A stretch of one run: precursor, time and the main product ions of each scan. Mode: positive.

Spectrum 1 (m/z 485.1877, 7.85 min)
over 70%: 349.2102
10 to 30%: 104.1076, 123.0396, 147.1295, 150.1307, 158.9648, 171.0029, 174.1322, 181.0166, 181.9496, 190.9959, 199.9071, 231.1004, 280.1332, 291.0497, 309.1545, 327.2149, 343.2023, 345.8990, 350.2113, 352.7055, 391.3273, 424.2837, 426.2208, 441.2992, 482.3771, 483.2685
up to 10%: 322.9664, 365.3223, 482.2809

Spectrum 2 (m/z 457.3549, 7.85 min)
over 70%: 457.3490
10 to 30%: 109.0423, 140.1391, 189.1384, 237.0008, 245.2206, 257.1008, 259.1311, 261.1019, 313.1600, 325.7801, 343.1901, 374.1428, 403.2350, 455.3246
up to 10%: 218.1389, 327.2149, 344.1910, 349.2139, 350.2058, 350.2356, 399.2009, 455.2415

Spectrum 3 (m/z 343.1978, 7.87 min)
over 70%: 343.1962
30 to 70%: 211.0640
10 to 30%: 97.9670, 105.0725, 107.0859, 111.9815, 115.0565, 117.0418, 119.0880, 121.0983, 149.0988, 163.0459, 175.1494, 179.0435, 181.0544, 184.0373, 189.0441, 193.0550, 201.0402, 217.1704, 229.0842, 263.0962, 287.1657
up to 10%: 108.0928, 119.0207, 123.0177, 133.1055, 139.0084, 177.0889, 183.0683, 194.0642, 200.0735, 212.0509, 219.0456, 233.0806, 247.0987

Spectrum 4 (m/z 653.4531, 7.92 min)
over 70%: 349.2122
30 to 70%: 350.2169
10 to 30%: 457.3197, 554.2747, 575.3589
up to 10%: 220.9311, 226.9528, 243.9441, 268.1231, 329.1938, 344.9959, 347.1951, 351.2153, 362.9255, 363.2251, 371.1802, 376.8919, 390.2369, 401.2547, 448.1352, 450.2357, 453.1584, 484.3366, 485.1691, 485.2305, 527.3548, 529.3127, 540.8397, 547.1525, 547.1851, 583.0942, 586.4325, 587.4273, 626.8331, 650.2673, 651.4299

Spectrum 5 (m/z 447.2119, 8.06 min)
over 70%: 379.2200
10 to 30%: 380.2341
up to 10%: 111.0781, 128.9502, 168.9584, 242.9200, 269.1512, 344.1953, 377.1478, 379.0905, 381.2279, 389.3263, 399.2291, 417.2179

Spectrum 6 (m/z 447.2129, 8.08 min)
over 70%: 379.2210
30 to 70%: 313.2054
10 to 30%: 199.0694, 226.9441, 235.0593, 244.9557, 245.0710, 281.1768, 315.2237, 335.2265, 369.2010, 380.2242, 381.2205, 382.9944, 393.2429, 431.3018, 445.3292
up to 10%: 267.1175, 299.1107, 391.1580

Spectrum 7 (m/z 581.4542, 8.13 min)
over 70%: 313.2107
30 to 70%: 104.1047, 184.0725
10 to 30%: 243.9415, 314.2214, 443.1734, 579.4584
up to 10%: 115.8390, 121.0718, 156.1670, 158.9674, 165.0798, 220.9339, 226.9545, 239.2243, 241.1149, 244.9807, 250.8999, 263.1254, 264.9298, 288.9283, 309.7078, 310.9136, 315.2768, 315.9309, 379.2066, 397.3820, 407.3619, 414.3527, 433.3669, 446.1724, 562.4299, 563.4404, 577.9885, 578.4425, 579.3720

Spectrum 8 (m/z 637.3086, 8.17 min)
over 70%: 581.2443
30 to 70%: 226.9486, 637.3024
10 to 30%: 158.9621, 239.0484, 240.0340, 337.0191, 362.9178, 363.2287, 364.2401, 393.0840, 469.1241, 525.1791, 526.1769, 581.0966, 581.3126, 583.2488, 584.0219
up to 10%: 227.9553, 282.9545, 323.2735, 337.0540, 345.2029, 367.7068, 394.0968, 461.2049, 487.2095, 505.2388, 525.3549, 527.1757, 552.2523, 569.1602, 582.2537, 599.2213, 624.8416, 635.4174

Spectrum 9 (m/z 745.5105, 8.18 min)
over 70%: 745.5052
10 to 30%: 128.9544, 158.9671, 200.9545, 226.9480, 327.9456, 328.9807, 336.9256, 338.9383, 349.2190, 351.2227, 363.2266, 369.0972, 377.2126, 399.2082, 404.8946, 404.9226, 406.9395, 420.8793, 446.9055, 472.9337, 525.1313, 583.8824, 596.1464, 650.8661, 660.2806, 720.2733
up to 10%: 288.9278, 371.2223, 384.4284, 453.1541, 564.1859, 610.5572, 661.1318, 676.8727, 743.4069

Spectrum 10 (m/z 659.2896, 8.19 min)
over 70%: 659.2823
10 to 30%: 158.9599, 235.1235, 236.1316, 296.9052, 310.2789, 321.8909, 341.1188, 341.2217, 344.9078, 347.1884, 351.2271, 364.2240, 395.2742, 401.2036, 556.4988, 573.3520, 621.4050, 625.1513, 629.2282, 657.3468, 657.4337
up to 10%: 236.9212, 288.9104, 292.9509, 301.9883, 317.9291, 404.8994, 450.1816, 506.1393, 599.4280, 621.3703, 639.3377, 656.5027, 657.5509

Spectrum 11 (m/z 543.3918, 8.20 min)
over 70%: 543.3887
30 to 70%: 200.9490
10 to 30%: 158.9674, 194.9355, 220.9344, 227.9617, 257.1136, 304.9088, 307.1912, 310.9208, 333.2037, 363.2447, 424.4889, 430.1455, 462.2921, 474.8495, 476.2339, 541.2990
up to 10%: 226.9597, 408.8696, 433.8517, 438.2111, 461.0990, 475.0967, 475.7693, 475.9647, 541.2435

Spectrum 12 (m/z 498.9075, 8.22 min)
over 70%: 226.9504
30 to 70%: 158.9631, 497.3203
10 to 30%: 208.8889, 227.9554, 273.1784, 291.1514, 321.8833, 336.2655, 362.9162, 363.2240, 364.9911, 365.1052, 366.3040, 428.2237, 431.2162, 457.2476, 496.5804, 497.3790
up to 10%: 230.9368, 248.9524, 275.9583, 345.1329, 457.3114

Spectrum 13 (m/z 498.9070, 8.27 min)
over 70%: 226.9515
30 to 70%: 158.9652
10 to 30%: 216.9444, 230.0127, 365.3416, 377.9482, 411.1748, 455.3098, 496.3196, 497.3217, 497.3887
up to 10%: 159.0327, 161.0317, 227.9528, 273.0177, 285.2866, 367.9520, 391.3827, 410.9771, 431.1617, 431.2237, 490.3786, 496.2531, 497.2112, 497.2511

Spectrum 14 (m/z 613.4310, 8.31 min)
over 70%: 613.4293
30 to 70%: 173.0753
10 to 30%: 158.9621, 203.0963, 216.9352, 301.2067, 345.2881, 376.4053, 378.9308, 395.9385, 404.9067, 409.1667, 440.8759, 475.2347, 536.6271, 540.7889, 541.3629, 573.8992, 593.0650, 611.3690
up to 10%: 209.1391, 293.1753, 390.3314, 556.3476, 583.1760

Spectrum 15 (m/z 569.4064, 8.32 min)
over 70%: 527.3476
30 to 70%: 176.9899, 226.9513, 528.3463
10 to 30%: 104.1054, 120.9731, 123.0395, 145.9945, 158.9638, 177.9953, 184.0681, 195.0007, 227.9488, 253.0701, 299.9749, 301.1998, 302.2161, 341.2800, 342.0230, 382.1998, 429.3733, 448.3923, 449.3844, 479.3565, 508.3303, 509.3296, 513.2193, 527.7251, 529.3574, 531.7009, 540.3170, 562.5800, 566.4147, 567.2723, 567.4688
up to 10%: 369.1929

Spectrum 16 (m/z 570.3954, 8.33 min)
over 70%: 527.3454
30 to 70%: 176.9915, 528.3497
10 to 30%: 120.9732, 226.9528, 301.2113, 509.3275, 529.3498
up to 10%: 145.0966, 145.9970, 146.9797, 158.9726, 195.0020, 210.9997, 227.9645, 228.9511, 232.9099, 238.9317, 250.9094, 287.1413, 303.1407, 320.8916, 349.1041, 349.2156, 365.8662, 441.3532, 444.0960, 447.3776, 448.3842, 452.1214, 510.3312, 520.4223, 527.4421, 531.3434, 534.1408, 553.3593

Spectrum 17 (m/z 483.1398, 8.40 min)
over 70%: 481.3503
10 to 30%: 104.1057, 129.0588, 134.0761, 158.9640, 184.8904, 225.0715, 322.1234, 411.3002, 443.1915, 450.2455, 481.2494
up to 10%: 105.9085, 262.9191, 330.9121, 352.9677, 368.1393, 381.2365, 397.2317, 463.3415, 479.6672, 481.1896, 481.2623

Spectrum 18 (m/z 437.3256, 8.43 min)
over 70%: 437.3206
10 to 30%: 155.0648, 167.0316, 186.9989, 217.9305, 220.9257, 321.2095, 351.1938, 375.2834, 379.1719, 435.3124
up to 10%: 301.3214, 328.2420, 435.4826

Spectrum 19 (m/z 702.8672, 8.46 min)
over 70%: 226.9512
10 to 30%: 173.0726, 272.1069, 273.9451, 289.2052, 295.9383, 339.2240, 362.9301, 371.1609, 381.2936, 383.3054, 393.2942, 430.9229, 434.9251, 446.9015, 499.1539, 515.8916, 576.2230, 599.8449, 613.3091, 635.3822, 659.2755
up to 10%: 158.9568, 228.9585, 345.2768, 349.2822, 405.9163, 427.3260, 457.8730, 504.8809, 552.2007, 558.1090, 566.9972, 635.3470, 689.8525, 701.2473

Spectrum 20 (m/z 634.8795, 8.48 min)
over 70%: 226.9517
10 to 30%: 158.9666, 163.0352, 184.0735, 276.1930, 294.9362, 322.1403, 353.2622, 354.8799, 362.9369, 363.9272, 381.2882, 391.2126, 417.1925, 432.3476, 435.1660, 454.8843, 456.8730, 566.3578, 604.8467, 617.3327, 631.4356, 631.4806
up to 10%: 235.1322, 321.9046, 480.0583

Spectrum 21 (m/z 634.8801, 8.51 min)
over 70%: 226.9538
10 to 30%: 158.9650, 184.0820, 216.8272, 227.2202, 227.9558, 265.9578, 277.1436, 294.9400, 336.1895, 336.9160, 343.8850, 350.2769, 353.2704, 360.9689, 362.9223, 365.2987, 383.0804, 389.2046, 417.0431, 420.9048, 423.2312, 428.8589, 435.1878, 488.8682, 532.3585, 544.8472, 632.4476
up to 10%: 227.9348, 228.9485, 268.7041, 296.9397, 381.3024, 432.9529, 591.1873, 614.4645

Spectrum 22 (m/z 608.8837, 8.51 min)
over 70%: 200.9523
30 to 70%: 336.9261
10 to 30%: 98.9841, 135.0017, 149.0355, 169.0490, 174.9527, 197.9844, 243.9633, 249.1854, 252.9061, 266.9844, 268.9358, 306.8950, 329.1512, 335.2669, 360.8872, 378.9123, 380.9255, 503.3585, 607.3405
up to 10%: 184.0685, 226.9530, 268.9652, 440.9025, 556.8183, 605.4894, 607.3812

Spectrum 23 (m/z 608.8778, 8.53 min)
over 70%: 200.9510
10 to 30%: 136.0093, 158.9619, 167.0133, 226.9590, 242.9197, 247.1658, 249.1912, 409.1148, 437.1240, 440.8518, 443.0315, 521.3445, 597.4010
up to 10%: 65.0306, 106.0497, 135.0062, 201.0172, 201.9536, 203.1645, 268.9355, 270.9693, 278.1381, 278.8954, 300.8858, 316.2349, 326.1788, 335.9409, 336.9253, 337.9465, 338.2356, 349.3347, 383.2163, 403.2269, 541.3032, 607.3314

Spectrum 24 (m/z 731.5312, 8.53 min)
over 70%: 731.5275
10 to 30%: 109.1005, 158.9623, 167.1034, 226.9507, 233.1439, 272.1171, 281.1867, 288.9330, 301.2069, 310.9276, 311.0434, 327.2288, 345.2403, 372.9002, 373.2499, 377.2285, 393.9100, 398.8906, 404.9071, 421.9175, 456.9117, 488.8764, 492.8668, 498.9117, 502.8802, 540.9051, 575.9897, 637.5922, 650.8872, 659.5217, 660.7233, 672.4073
up to 10%: 184.0899, 516.9144, 713.2677

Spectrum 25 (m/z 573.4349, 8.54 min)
over 70%: 573.4360
10 to 30%: 159.9729, 181.0785, 200.9499, 226.9441, 315.2243, 327.1579, 360.1606, 360.8861, 390.8518, 439.3039, 440.1970, 447.9050, 465.2543
up to 10%: 164.9190, 198.0602, 216.9183, 217.1089, 227.9561, 227.9771, 242.9389, 269.1450, 279.1985, 403.3957, 445.2680, 505.3390, 570.5352

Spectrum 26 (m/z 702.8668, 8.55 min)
over 70%: 226.9520
30 to 70%: 362.9281
10 to 30%: 141.9854, 158.9669, 161.0218, 168.0931, 189.0157, 227.9440, 297.9353, 305.9721, 364.9275, 399.0983, 403.3117, 420.9093, 430.9229, 502.8903, 589.3361, 617.4385, 618.4082, 635.8260
up to 10%: 294.8756, 319.0413, 341.1744, 343.1955, 381.2795, 385.2245, 395.9200, 403.3517, 632.4482, 677.1081, 701.3394

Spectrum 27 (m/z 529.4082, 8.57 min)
over 70%: 529.4077
10 to 30%: 123.1171, 176.0734, 226.9504, 242.9202, 288.9186, 299.9276, 329.2490, 359.3188, 381.2911, 396.2646, 473.2998, 496.0674, 524.0756
up to 10%: 128.9436, 130.9923, 225.1164, 399.7625, 415.0138

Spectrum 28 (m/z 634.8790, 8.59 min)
over 70%: 226.9510
10 to 30%: 158.9645, 251.0328, 294.9310, 294.9642, 349.2794, 632.3856
up to 10%: 200.9610, 227.0013, 227.9559, 246.9816, 248.1622, 255.1582, 260.0516, 287.1283, 300.2169, 362.9567, 369.8939, 384.9368, 401.9377, 435.3954, 436.8750, 437.8031, 465.3140, 485.1352, 501.2889, 505.1864, 520.3460, 549.2786, 573.4409, 613.4685, 617.3737, 624.8631, 632.6629

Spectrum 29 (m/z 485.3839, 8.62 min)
over 70%: 485.3791
10 to 30%: 237.1179
up to 10%: 89.9194, 90.9794, 184.0743, 239.1295, 247.0009, 263.1648, 300.1796, 334.8851, 342.1717, 351.2430, 385.2305, 387.1743, 395.3662, 410.1674, 451.2729, 483.2750

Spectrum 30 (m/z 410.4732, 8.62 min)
over 70%: 410.4725
10 to 30%: 295.1562
up to 10%: 140.9110, 190.2327, 209.8486, 242.2757, 284.1555, 305.1584, 340.1794

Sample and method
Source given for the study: Scleractinia
MS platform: maXis
Preparation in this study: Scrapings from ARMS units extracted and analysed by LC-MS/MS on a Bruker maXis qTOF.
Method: maXis qTOF LC-MS
Setting: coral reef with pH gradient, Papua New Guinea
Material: ARMS unit scrapings
Title: Papua New Guinea pH gradient ARMS
Accession: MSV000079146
